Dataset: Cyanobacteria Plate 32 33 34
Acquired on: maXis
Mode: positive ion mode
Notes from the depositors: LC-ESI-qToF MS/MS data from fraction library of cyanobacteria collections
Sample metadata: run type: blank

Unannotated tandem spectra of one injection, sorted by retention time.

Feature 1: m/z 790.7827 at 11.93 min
117.0904 <41.4>
175.1329 <69.9>
233.1752 <34.9>
389.2527 <45.6>
433.2750 <34.8>
447.2917 <40.3>
475.3066 <30.9>
491.3200 <44.7>
505.3333 <49.8>
511.3364 <29.2>
533.3450 <31.0>
549.3605 <34.7>
561.3585 <31.5>
562.8710 <29.3>
563.3760 <73.7>
569.3722 <29.2>
593.3877 <28.5>
607.4002 <58.8>
621.4151 <54.0>
651.4282 <52.7>
652.4321 <30.0>
665.4440 <100.0>
679.4603 <43.7>
709.4688 <65.2>
723.4825 <68.7>
724.4904 <36.1>
737.5013 <33.9>
767.5120 <60.4>
768.5195 <31.0>
781.5302 <48.2>
782.5381 <29.3>
787.5490 <29.1>
788.0437 <41.5>
788.7914 <42.4>
789.0410 <43.0>
790.7893 <38.4>

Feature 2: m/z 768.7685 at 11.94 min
117.0909 <6.1>
175.1336 <4.5>
389.2526 <6.3>
433.2795 <6.7>
447.2945 <6.0>
482.3156 <4.9>
489.3194 <4.0>
491.3215 <8.3>
505.3354 <7.1>
511.3334 <4.4>
540.3555 <4.5>
540.8551 <4.9>
549.3604 <12.1>
550.3679 <4.2>
555.3614 <4.4>
563.3787 <11.7>
593.3879 <4.7>
607.4038 <10.3>
621.4201 <10.3>
651.4323 <5.7>
665.4448 <12.8>
677.4429 <4.1>
679.4614 <5.7>
709.4716 <8.3>
723.4911 <11.6>
737.5024 <4.7>
762.0276 <4.3>
762.2766 <4.9>
763.2731 <6.5>
763.5215 <5.0>
765.2610 <4.6>
765.5159 <8.9>
765.7623 <4.6>
766.2880 <7.2>
766.5460 <7.1>
768.7703 <100.0>

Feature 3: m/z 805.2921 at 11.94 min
117.0915 <4.4>
161.1187 <4.7>
233.1766 <5.5>
447.2919 <5.8>
491.3181 <3.8>
505.3401 <4.9>
533.3517 <5.2>
535.3499 <4.3>
547.3602 <3.7>
549.3596 <8.0>
562.3792 <4.4>
563.3724 <8.1>
593.3855 <5.0>
607.4048 <8.0>
608.4077 <4.2>
621.4202 <6.1>
651.4247 <7.6>
665.4420 <7.8>
679.4622 <7.9>
709.4667 <7.7>
710.4737 <3.7>
723.4905 <9.6>
767.5107 <5.9>
768.7631 <4.2>
769.0158 <3.7>
781.5287 <5.6>
796.5450 <3.9>
799.8013 <3.8>
800.0535 <4.4>
802.2815 <4.7>
802.5601 <5.8>
802.8030 <6.6>
803.0662 <5.0>
803.3164 <5.1>
803.5709 <6.5>
805.2917 <100.0>

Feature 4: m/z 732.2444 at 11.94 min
117.0910 <9.5>
175.1337 <10.0>
186.1235 <6.2>
233.1766 <6.5>
295.2024 <5.2>
375.2390 <6.5>
380.2461 <5.5>
389.2541 <6.9>
431.2856 <5.2>
447.2919 <12.5>
489.3179 <8.5>
490.3314 <6.7>
491.3202 <7.4>
505.3360 <13.1>
506.3414 <7.9>
549.3625 <7.6>
563.3798 <14.3>
564.3802 <6.0>
607.4062 <9.1>
621.4204 <18.1>
627.4216 <5.0>
665.4496 <11.0>
666.4517 <7.7>
679.4587 <12.9>
709.4734 <5.2>
718.8781 <4.9>
723.4857 <7.5>
726.5109 <7.2>
726.7495 <11.9>
728.4947 <5.3>
728.7410 <9.3>
728.9883 <11.2>
729.2383 <6.2>
729.5067 <5.1>
730.0135 <8.1>
732.2452 <100.0>

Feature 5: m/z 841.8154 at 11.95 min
101.0596 <17.4>
103.0761 <16.5>
117.0906 <32.0>
157.1227 <15.4>
170.1098 <14.4>
172.1121 <17.1>
175.1336 <28.2>
186.1251 <18.7>
219.1593 <14.6>
233.1744 <23.7>
402.2621 <14.4>
491.3180 <23.8>
549.3592 <23.7>
563.3759 <16.6>
593.3864 <20.2>
607.4006 <21.7>
637.4164 <17.0>
643.4142 <15.2>
665.4443 <20.5>
709.4705 <36.1>
723.4879 <15.4>
729.4750 <16.3>
744.4984 <14.2>
781.5287 <16.5>
802.0187 <15.1>
802.5274 <14.7>
805.2933 <52.2>
805.5386 <22.0>
805.7821 <14.5>
811.5447 <15.6>
820.5629 <16.8>
836.5819 <17.5>
838.5601 <15.9>
839.0757 <15.7>
839.3401 <20.7>
841.8130 <100.0>

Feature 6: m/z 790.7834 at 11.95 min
117.0903 <39.3>
161.1182 <37.0>
233.1756 <42.6>
389.2536 <36.6>
433.2816 <57.3>
447.2940 <51.4>
491.3204 <40.2>
504.3259 <38.3>
505.3332 <48.3>
506.3430 <37.6>
511.3313 <42.5>
540.3510 <41.5>
549.3616 <72.0>
562.3679 <56.0>
563.3749 <63.4>
591.3864 <39.2>
607.4047 <86.0>
621.4177 <50.2>
649.9444 <40.7>
651.4324 <82.8>
665.4474 <94.6>
666.4507 <36.8>
679.4612 <74.6>
709.4728 <56.3>
723.4872 <92.5>
737.5014 <41.4>
767.5157 <83.6>
781.5262 <100.0>
787.7997 <44.8>
788.5422 <41.9>
788.7932 <47.0>
790.7826 <80.0>

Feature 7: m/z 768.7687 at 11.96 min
117.0913 <6.7>
219.1593 <4.6>
375.2356 <6.4>
389.2480 <4.6>
433.2782 <5.4>
447.2975 <8.3>
475.8133 <4.3>
491.3217 <5.4>
504.3255 <6.4>
505.3363 <9.6>
533.3439 <4.5>
546.3578 <4.2>
549.3641 <7.5>
550.3613 <4.7>
563.3749 <14.4>
564.3846 <4.8>
591.3844 <7.3>
593.3886 <4.7>
607.4084 <7.3>
621.4203 <13.6>
651.4319 <6.1>
665.4468 <14.5>
666.4482 <4.4>
679.4611 <6.9>
709.4714 <7.1>
723.4887 <11.8>
737.5045 <7.1>
763.0219 <4.7>
763.2721 <6.3>
763.5293 <4.9>
763.7740 <4.7>
765.5107 <4.8>
766.0252 <5.9>
766.2848 <7.2>
766.5376 <5.8>
768.7705 <100.0>

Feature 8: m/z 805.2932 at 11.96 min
115.0754 <6.6>
117.0924 <6.8>
161.1201 <6.7>
173.1186 <6.4>
255.1598 <6.0>
389.2476 <6.9>
491.3194 <9.7>
505.3374 <11.7>
533.3452 <8.1>
549.3598 <16.0>
563.3814 <7.3>
593.3901 <7.0>
607.4028 <16.0>
620.4136 <6.6>
621.4204 <12.2>
622.4190 <6.5>
651.4292 <6.5>
665.4482 <9.6>
679.4639 <6.7>
709.4720 <5.9>
723.4922 <7.8>
724.4889 <6.8>
737.5058 <12.0>
767.5211 <7.5>
768.5206 <6.6>
769.0214 <7.6>
769.5184 <6.6>
781.5317 <11.2>
799.7964 <8.8>
800.3025 <6.4>
801.7869 <10.3>
802.5582 <8.5>
802.8113 <14.8>
803.0580 <12.2>
803.3407 <6.6>
805.2949 <100.0>

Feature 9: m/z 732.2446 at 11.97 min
115.0763 <7.9>
157.1227 <7.1>
173.1179 <6.7>
186.1228 <8.6>
215.1487 <7.7>
233.1747 <11.4>
389.2539 <11.6>
433.2774 <8.0>
447.2926 <16.9>
453.2957 <6.4>
489.3191 <7.1>
491.3170 <12.5>
505.3380 <11.6>
518.3481 <6.6>
549.3656 <13.3>
563.3768 <12.0>
564.3793 <7.9>
568.3635 <6.4>
593.3854 <6.4>
607.4022 <9.8>
619.4030 <6.1>
621.4218 <14.1>
622.4218 <8.5>
651.4305 <8.4>
665.4459 <20.2>
679.4581 <17.8>
717.4818 <6.8>
723.4897 <10.3>
724.4957 <8.7>
726.4947 <6.6>
726.7480 <10.8>
726.9922 <7.9>
728.7410 <9.3>
728.9896 <6.7>
730.2728 <6.4>
732.2445 <100.0>

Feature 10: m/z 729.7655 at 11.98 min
117.0929 <46.5>
157.1223 <37.1>
173.1177 <31.5>
175.1330 <49.4>
179.1153 <28.7>
208.1364 <39.4>
233.1733 <40.5>
266.1801 <41.2>
313.1986 <32.3>
331.2105 <42.1>
424.2740 <31.1>
433.2787 <37.7>
447.2940 <67.2>
453.2943 <31.5>
489.3108 <35.9>
491.3194 <57.8>
505.3341 <35.7>
549.3622 <100.0>
563.3788 <95.3>
569.8808 <29.2>
607.4057 <49.5>
621.4202 <99.0>
622.4260 <32.1>
665.4439 <38.2>
679.4616 <72.9>
723.4880 <46.4>
724.4907 <31.4>
725.7610 <28.4>
726.5045 <36.8>
726.7415 <41.8>
727.0071 <37.7>
727.4874 <48.1>
727.6838 <73.7>
727.7627 <29.7>
727.8779 <47.7>
728.0867 <38.1>

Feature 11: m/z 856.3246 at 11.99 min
117.0893 <9.2>
161.1164 <11.1>
173.1182 <8.5>
208.1361 <9.0>
375.2388 <8.1>
447.2968 <12.5>
491.3206 <8.7>
504.3305 <10.7>
549.3632 <17.8>
561.3621 <8.5>
563.3728 <10.5>
593.3829 <8.7>
607.4034 <14.0>
608.4028 <8.5>
621.4203 <10.6>
635.9175 <11.0>
649.4264 <8.7>
651.4285 <10.3>
665.4457 <15.9>
709.4724 <15.6>
723.4855 <18.2>
753.4906 <9.3>
767.5143 <19.4>
811.5406 <13.1>
820.0510 <8.6>
825.5502 <12.5>
841.5715 <12.2>
842.0844 <11.1>
842.3235 <9.4>
852.5759 <12.3>
852.8207 <9.5>
853.0809 <10.5>
853.3192 <16.7>
853.5996 <11.6>
853.8502 <10.8>
856.3273 <100.0>

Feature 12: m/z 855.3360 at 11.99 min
101.0612 <28.4>
115.0760 <24.5>
117.0893 <50.2>
147.1004 <23.2>
173.1179 <25.1>
175.1340 <45.5>
179.1169 <23.7>
389.2556 <26.4>
417.2723 <25.6>
433.2801 <23.7>
535.3473 <23.2>
577.3682 <25.2>
607.4022 <26.6>
621.4061 <24.5>
635.4214 <21.9>
651.4294 <26.2>
665.4399 <25.6>
666.4493 <24.5>
695.4613 <24.5>
709.4702 <39.2>
710.4715 <23.4>
753.4887 <24.7>
767.5129 <32.1>
782.5289 <22.4>
794.2696 <22.5>
794.5254 <24.5>
811.5384 <24.8>
812.5389 <25.2>
816.8029 <23.5>
851.5781 <22.4>
851.8429 <26.0>
852.8293 <47.2>
853.0753 <29.5>
853.3168 <66.1>
853.5997 <26.2>
855.3390 <100.0>
